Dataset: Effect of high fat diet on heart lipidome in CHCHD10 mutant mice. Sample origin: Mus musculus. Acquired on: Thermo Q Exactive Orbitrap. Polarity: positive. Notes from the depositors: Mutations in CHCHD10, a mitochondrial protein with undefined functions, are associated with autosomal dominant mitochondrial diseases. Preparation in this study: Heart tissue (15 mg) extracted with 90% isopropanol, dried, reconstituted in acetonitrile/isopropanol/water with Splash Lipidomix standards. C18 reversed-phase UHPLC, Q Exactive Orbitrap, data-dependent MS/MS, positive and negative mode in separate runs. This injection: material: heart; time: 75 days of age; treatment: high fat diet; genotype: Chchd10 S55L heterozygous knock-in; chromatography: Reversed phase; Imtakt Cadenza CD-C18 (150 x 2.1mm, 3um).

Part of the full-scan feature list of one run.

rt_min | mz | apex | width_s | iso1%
5.36 | 492.3667 | 4.1e5 | 12 | -
5.38 | 1045.6223 | 2.0e6 | 8 | 61
5.38 | 651.4078 | 1.0e6 | 7 | -
5.38 | 1077.6251 | 8.3e5 | 7 | -
5.38 | 610.3083 | 8.0e5 | 9 | 27
5.38 | 363.2881 | 4.4e5 | 8 | -
5.38 | 512.3347 | 3.7e5 | 10 | -
5.40 | 1089.6841 | 2.3e6 | 5 | 43
5.40 | 502.3269 | 1.8e6 | 9 | -
5.40 | 1067.6035 | 1.4e6 | 9 | 74
5.40 | 580.4394 | 1.3e6 | 7 | 26
5.40 | 709.3997 | 6.6e5 | 6 | 26
5.40 | 386.3254 | 6.5e5 | 7 | -
5.40 | 1111.6667 | 6.1e5 | 6 | -
5.40 | 675.4435 | 4.5e5 | 7 | -
5.42 | 399.2497 | 3.5e6 | 7 | 25
5.42 | 610.3492 | 2.4e6 | 7 | 40
5.42 | 1021.6223 | 1.9e6 | 6 | 60
5.42 | 445.3706 | 5.7e5 | 5 | -
5.42 | 666.4772 | 4.5e5 | 13 | -
5.42 | 500.3694 | 4.0e5 | 7 | -
5.42 | 367.3392 | 3.3e5 | 3 | -
5.44 | 592.3368 | 1.8e6 | 8 | 59
5.44 | 1043.6050 | 1.2e6 | 6 | 50
5.44 | 608.3103 | 1.0e6 | 7 | 36
5.44 | 1027.5761 | 6.9e5 | 6 | -
5.44 | 366.3360 | 6.4e5 | 7 | -
5.44 | 482.3243 | 2.7e5 | 3 | -
5.46 | 524.2737 | 4.2e6 | 8 | 31
5.46 | 361.2728 | 2.4e6 | 7 | 31
5.46 | 572.3338 | 1.3e6 | 7 | 38
5.46 | 540.2488 | 8.8e5 | 6 | 34
5.46 | 1003.5764 | 7.8e5 | 6 | -
5.46 | 546.2561 | 7.3e5 | 7 | 26
5.46 | 452.2758 | 7.1e5 | 8 | 21
5.46 | 533.2711 | 5.7e5 | 5 | -
5.46 | 279.1585 | 3.7e5 | 7 | -
5.46 | 1065.5864 | 3.3e5 | 12 | -
5.46 | 389.3039 | 3.1e5 | 7 | -
5.48 | 554.2868 | 2.9e6 | 7 | 30
